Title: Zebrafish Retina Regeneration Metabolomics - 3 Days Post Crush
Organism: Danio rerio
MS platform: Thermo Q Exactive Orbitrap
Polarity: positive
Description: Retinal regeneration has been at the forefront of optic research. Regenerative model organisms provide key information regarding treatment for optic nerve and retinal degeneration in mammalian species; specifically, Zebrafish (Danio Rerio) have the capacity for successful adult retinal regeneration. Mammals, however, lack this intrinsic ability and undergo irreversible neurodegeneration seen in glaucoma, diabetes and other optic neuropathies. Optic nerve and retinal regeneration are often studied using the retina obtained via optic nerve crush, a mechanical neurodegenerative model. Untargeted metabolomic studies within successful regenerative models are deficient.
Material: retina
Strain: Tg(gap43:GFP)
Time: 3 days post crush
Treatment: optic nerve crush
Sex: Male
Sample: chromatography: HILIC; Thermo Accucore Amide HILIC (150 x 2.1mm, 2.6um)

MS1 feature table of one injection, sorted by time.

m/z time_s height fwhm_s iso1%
283.140 435 1.9e5 8 -
274.089 435 1.2e5 5 -
142.948 436 1.3e6 13 -
235.092 436 8.4e5 4 -
187.071 436 7.4e5 4 -
299.085 436 2.9e5 4 -
274.990 436 2.8e5 7 -
184.986 436 1.7e5 25 -
394.949 436 1.5e5 6 -
191.066 437 2.6e5 5 -
570.811 437 2.3e5 6 53
380.877 437 1.9e5 6 56
143.959 437 1.2e5 25 -
520.009 438 1.5e5 4 -
213.016 438 1.3e5 10 -
515.213 439 2.0e6 4 17
125.000 439 1.9e6 5 -
259.107 439 1.9e6 6 -
400.051 439 7.2e5 4 -
336.087 439 6.0e5 6 -
86.097 439 4.9e5 5 -
296.066 439 3.9e5 5 -
241.048 439 2.4e5 6 -
537.195 439 2.3e5 3 -
166.062 439 1.4e5 5 -
265.008 440 8.6e5 4 -
98.985 440 7.6e5 12 -
260.053 440 5.8e5 4 -
786.163 440 1.7e5 4 -
243.026 441 2.8e6 5 -
258.099 441 5.0e5 6 -
204.098 441 3.0e5 6 -
258.125 442 4.1e5 6 -
305.134 442 1.6e5 4 -
275.135 443 2.2e6 5 10
248.113 443 1.4e6 6 8
262.103 443 1.1e6 7 11
212.103 443 8.7e5 25 -
255.176 443 8.6e5 6 -
697.251 443 4.0e5 4 -
603.153 443 3.2e5 9 -
270.110 443 2.3e5 5 -
257.124 443 2.1e5 5 -
166.097 443 2.0e5 8 -
284.053 443 1.8e5 12 -
183.124 445 2.0e6 7 9
263.087 445 7.8e5 6 -
221.077 445 5.4e5 6 -
245.077 445 5.2e5 6 -
175.071 445 2.6e5 5 -
234.108 446 2.1e6 6 9
198.087 446 1.7e6 22 -
277.103 446 7.7e5 8 10
252.108 446 4.4e5 12 -
647.117 446 4.1e5 7 22
251.124 446 3.4e5 27 -
398.129 446 2.2e5 5 -
106.050 446 1.7e5 8 -
249.108 447 1.5e6 8 12
235.092 447 1.1e6 5 -
217.082 447 1.1e6 6 8
329.057 447 4.7e5 38 -
304.066 447 3.4e5 21 -
263.135 447 2.2e5 6 -
848.227 447 1.8e5 9 -
278.153 447 1.8e5 6 -
290.134 447 1.4e5 8 -
286.056 447 1.3e5 18 -
126.103 447 1.3e5 9 -
304.150 448 8.2e5 6 13
255.145 448 6.0e5 7 -
246.181 448 4.6e5 6 -
303.118 448 3.5e5 5 -
243.091 448 3.4e5 18 -
652.229 448 3.0e5 8 -
120.066 448 2.5e5 15 -
105.954 448 1.3e5 30 -
85.029 449 2.5e6 8 5
127.039 449 2.2e6 8 6
97.029 449 2.1e6 9 7
274.187 449 1.9e6 6 12
145.050 449 1.9e6 8 6
550.234 449 1.9e6 7 25
487.166 449 1.3e6 8 22
109.029 449 1.2e6 8 7
163.060 449 6.8e5 9 -
274.092 449 5.8e5 20 13
198.124 449 5.4e5 6 -
292.102 449 5.3e5 19 15
505.176 449 4.6e5 9 20
543.132 449 3.0e5 10 24
342.139 449 2.9e5 8 -
204.087 449 2.3e5 9 -
168.066 449 1.7e5 8 -
289.091 449 1.7e5 8 -
122.081 449 1.5e5 21 -
99.044 449 1.5e5 9 -
81.034 449 1.4e5 7 -
309.129 449 1.4e5 8 -
162.076 449 1.3e5 14 -
504.192 449 1.3e5 5 -
219.170 449 1.2e5 8 -
310.113 450 1.3e6 19 14
320.110 450 1.3e6 5 -
406.145 450 1.2e6 5 17
136.022 450 1.0e6 25 -
113.000 450 6.8e5 4 -
868.234 450 5.1e5 4 -
638.213 450 4.5e5 5 -
274.212 450 3.6e5 5 -
248.088 450 3.0e5 5 -
102.055 450 3.0e5 19 -
190.082 450 2.6e5 5 -
259.129 450 2.6e5 5 -
173.056 450 1.8e5 7 -
464.081 450 1.4e5 10 -
205.082 451 2.2e6 6 7
261.119 451 1.8e6 6 9
188.176 451 8.4e5 7 14
297.034 451 7.2e5 4 -
890.216 451 3.0e5 5 -
408.090 451 3.0e5 4 -
365.062 451 1.7e5 10 -
152.057 452 1.8e6 10 6
157.061 452 2.1e5 45 -
231.097 452 1.5e5 17 -
282.118 452 1.3e5 17 -
350.155 452 1.2e5 5 -
322.077 453 2.9e6 20 13
344.059 453 1.8e6 18 13
367.134 453 1.5e6 13 14
306.129 453 9.7e5 6 11
159.149 453 8.9e5 7 10
220.093 453 6.9e5 8 -
727.123 453 4.8e5 7 21
749.105 453 3.3e5 8 19
306.095 453 2.2e5 14 -
386.047 454 2.3e6 10 11
203.139 454 1.4e6 9 9
302.134 454 5.0e5 5 -
255.101 454 4.4e5 6 -
355.171 454 2.6e5 18 -
268.102 454 1.2e5 6 -
506.006 455 3.5e5 9 -
408.029 455 2.1e5 9 -
175.144 455 2.0e5 13 -
291.907 455 1.8e5 12 -
211.177 455 1.5e5 16 -
277.083 455 1.3e5 6 -
262.103 456 9.6e5 5 -
88.040 456 7.4e5 12 -
116.034 456 6.9e5 13 -
244.093 456 3.8e5 5 -
360.032 456 1.8e5 17 -
153.113 457 2.2e6 8 8
142.948 458 1.2e6 10 -
332.095 458 8.6e5 15 15
129.139 458 5.9e5 13 -
262.907 458 4.6e5 9 -
370.839 458 2.3e5 9 -
164.930 458 1.7e5 9 -
348.857 458 1.6e5 10 -
382.866 458 1.2e5 7 -
72.081 459 1.5e6 8 -
89.108 459 1.2e6 7 -
320.091 459 3.3e5 5 -
74.024 459 2.4e5 13 -
260.053 460 5.3e5 5 -
282.035 460 2.0e5 5 -
646.077 460 1.8e5 6 -
228.171 460 1.7e5 9 -
191.066 460 1.6e5 7 -
247.104 460 1.5e5 4 -
424.959 460 1.4e5 8 -
283.019 461 2.0e6 21 7
305.001 461 6.0e5 18 -
189.135 461 5.3e5 10 -
74.079 461 3.8e5 4 -
242.115 461 3.0e5 7 -
394.074 461 3.0e5 6 -
121.966 461 2.2e5 55 -
565.030 461 1.6e5 12 -
120.966 461 1.3e5 19 -
276.119 462 8.3e5 4 -
129.102 462 7.7e5 8 7
543.048 462 2.8e5 10 -
98.985 463 1.8e6 14 -
261.037 463 1.7e6 13 7
164.113 463 1.5e6 4 -
276.192 463 7.8e5 5 -
278.063 463 4.5e5 12 -
145.050 463 2.3e5 12 -
186.160 463 1.7e5 6 -
336.140 463 1.3e5 12 -
260.172 464 1.9e6 9 13
121.088 464 1.5e6 14 -
203.121 464 1.3e6 15 -
135.114 464 1.2e6 14 -
74.079 464 1.2e6 12 -
463.150 464 9.7e5 10 9
176.116 464 8.5e5 13 -
182.145 464 7.1e5 13 -
179.132 464 6.8e5 12 -
116.011 464 4.3e5 12 -
163.128 464 4.2e5 4 -
361.271 464 4.0e5 7 -
197.101 464 2.7e5 13 -
364.205 464 2.4e5 10 -
75.071 464 2.3e5 10 -
544.197 464 1.8e5 6 -
462.146 464 1.5e5 18 -
119.120 464 1.4e5 13 -
117.104 464 1.4e5 13 -
219.005 465 8.5e5 6 -
324.059 465 4.6e5 17 -
158.092 465 3.2e5 13 -
246.181 465 3.2e5 12 -
130.098 465 3.0e5 14 -
383.252 465 2.7e5 9 -
76.031 465 2.4e5 9 -
457.130 465 2.4e5 9 -
70.066 465 2.1e5 23 -
355.250 465 1.9e5 7 -
621.300 465 1.9e5 6 -
139.039 465 1.4e5 20 -
181.135 466 1.7e6 16 4
237.016 466 5.2e5 14 12
173.081 466 4.6e5 231 -
273.037 466 3.1e5 12 -
181.203 466 2.8e5 9 -
437.133 466 2.7e5 6 -
185.042 466 1.7e5 15 -
112.051 466 1.6e5 21 -
143.118 468 1.8e6 5 6
126.091 468 1.8e6 6 10
181.165 468 3.0e5 8 -
181.147 468 2.7e5 12 -
181.134 469 7.6e5 9 -
313.029 469 4.0e5 17 -
301.098 469 2.6e5 14 -
181.130 469 2.2e5 10 -
493.161 469 1.2e5 10 -
187.144 470 6.1e5 6 -
163.128 470 2.9e5 9 -
159.969 470 2.6e5 22 -
346.041 470 1.5e5 20 -
140.995 470 1.2e5 15 -
333.035 471 1.9e5 14 -
149.953 471 1.3e5 16 -
257.124 472 1.2e6 14 15
387.719 472 4.2e5 12 -
103.956 472 2.3e5 53 -
412.933 472 1.2e5 18 -
434.915 472 1.2e5 12 -
144.982 473 1.3e6 58 -
106.087 473 2.0e5 113 -
142.948 474 4.8e5 15 -
258.091 474 3.7e5 17 -
291.907 474 2.0e5 12 -
262.907 474 1.2e5 10 -
335.073 475 4.6e5 4 -
260.197 476 8.1e5 7 12
193.930 476 3.3e5 16 -
253.129 476 1.7e5 13 -
320.991 476 1.4e5 5 -
560.079 476 1.3e5 5 -
114.066 477 1.5e6 49 -
182.985 477 1.2e6 17 5
218.150 477 1.0e6 14 10
84.081 477 5.4e5 15 -
129.102 477 4.6e5 9 -
299.009 477 2.2e5 7 -
429.124 477 2.1e5 4 -
272.171 477 2.1e5 13 -
233.149 477 2.0e5 12 -
148.110 477 1.5e5 9 -
262.103 477 1.5e5 13 -
333.167 477 1.5e5 6 -
234.956 477 1.4e5 17 -
191.077 477 1.2e5 6 -
396.986 477 1.2e5 7 -
289.053 477 1.2e5 5 -
664.116 478 2.2e6 7 21
191.139 478 7.2e5 9 9
159.969 478 5.8e5 16 -
332.562 478 3.4e5 8 -
686.098 478 2.9e5 6 -
538.153 478 2.5e5 5 -
273.119 478 2.5e5 8 -
179.085 478 2.0e5 22 -
491.253 478 1.8e5 7 -
229.142 478 1.6e5 5 -
144.102 479 2.6e6 6 9
162.132 479 1.4e6 7 -
235.165 479 6.1e5 7 -
123.055 479 4.8e5 19 -
243.026 479 4.7e5 17 -
139.963 479 1.5e5 16 -
115.087 480 1.4e6 6 7
140.067 480 1.2e6 10 -
279.127 480 1.1e6 13 17
148.060 480 7.8e5 15 -
127.039 480 6.2e5 18 -
225.016 480 5.9e5 14 -
332.095 480 5.1e5 13 14
109.029 480 1.8e5 18 -
141.959 481 2.4e6 17 3
608.088 481 1.4e6 5 22
285.119 481 1.1e6 7 12
227.114 481 9.5e5 6 10
138.055 481 8.6e5 5 -
730.237 481 8.0e5 4 29
630.071 481 5.7e5 5 20
168.066 481 3.6e5 5 -
308.091 481 3.5e5 7 -
207.005 481 2.9e5 13 -
405.009 481 2.5e5 5 -
754.194 481 2.5e5 6 -
367.135 481 2.1e5 4 -
140.569 481 2.0e5 12 -
652.052 481 1.9e5 5 -
126.055 481 1.2e5 7 -
144.066 482 3.6e5 8 -
213.098 482 2.9e5 8 -
184.986 483 4.0e5 20 -
263.160 483 1.8e5 8 -
186.981 483 1.7e5 22 -
217.998 483 1.6e5 15 -
276.166 484 1.4e6 6 10
82.053 484 6.5e5 5 -
143.959 484 3.6e5 25 -
93.045 484 2.3e5 4 -
156.069 485 3.1e5 8 -
290.171 485 1.7e5 9 -
161.970 485 1.4e5 9 -
145.954 485 1.2e5 24 -
186.016 486 5.9e5 9 -
156.067 486 3.0e5 4 -
258.002 486 2.2e5 22 -
156.094 486 1.9e5 8 -
256.001 486 1.3e5 9 -
307.973 486 1.3e5 7 -
265.056 487 9.5e5 20 -
156.072 487 8.5e5 9 -
251.040 487 7.5e5 8 -
373.068 487 4.8e5 7 -
387.719 487 4.7e5 8 46
200.032 487 3.5e5 14 -
156.064 487 2.8e5 7 -
156.067 487 2.2e5 15 -
284.135 487 2.1e5 5 -
375.066 487 2.0e5 6 -
471.125 487 1.7e5 6 -
287.038 487 1.4e5 8 -
367.066 487 1.3e5 19 -
493.107 487 1.3e5 7 -
485.140 487 1.2e5 7 -
142.026 488 1.3e6 51 -
136.022 488 1.1e6 27 -
689.211 488 6.6e5 8 26
200.041 488 5.6e5 6 -
156.096 488 4.1e5 8 -
111.069 488 3.7e5 22 -
219.134 488 3.6e5 7 -
333.188 488 3.2e5 4 -
156.128 488 2.2e5 5 -
156.056 490 4.4e5 13 -
83.061 490 3.6e5 48 -
112.087 490 3.6e5 22 -
97.029 490 2.9e5 8 -
684.255 490 2.8e5 7 29
85.029 490 2.3e5 8 -
145.050 490 2.1e5 9 -
325.113 490 1.8e5 8 -
822.298 490 1.5e5 5 -
81.045 491 3.8e5 9 -
93.045 491 3.5e5 6 -
147.076 491 3.0e5 4 -
202.064 491 1.7e5 5 -
68.037 491 1.7e5 12 -
337.199 491 1.6e5 5 -
95.061 492 4.2e5 23 -
142.938 492 2.0e5 4 -
337.144 492 1.9e5 15 -
82.053 493 1.1e6 16 -
111.056 493 4.0e5 43 -
152.118 493 2.7e5 12 -
385.005 493 1.4e5 5 -
149.023 494 1.3e6 9 -
123.594 494 3.0e5 7 -
246.181 495 2.6e6 8 12
111.075 495 1.6e6 17 -
340.198 495 1.5e6 7 17
324.059 495 9.4e5 5 -
447.067 495 6.4e5 6 -
185.983 495 5.6e5 21 -
81.045 495 4.2e5 10 -
248.160 495 3.7e5 9 -
375.223 495 2.3e5 7 -
112.051 495 2.2e5 5 -
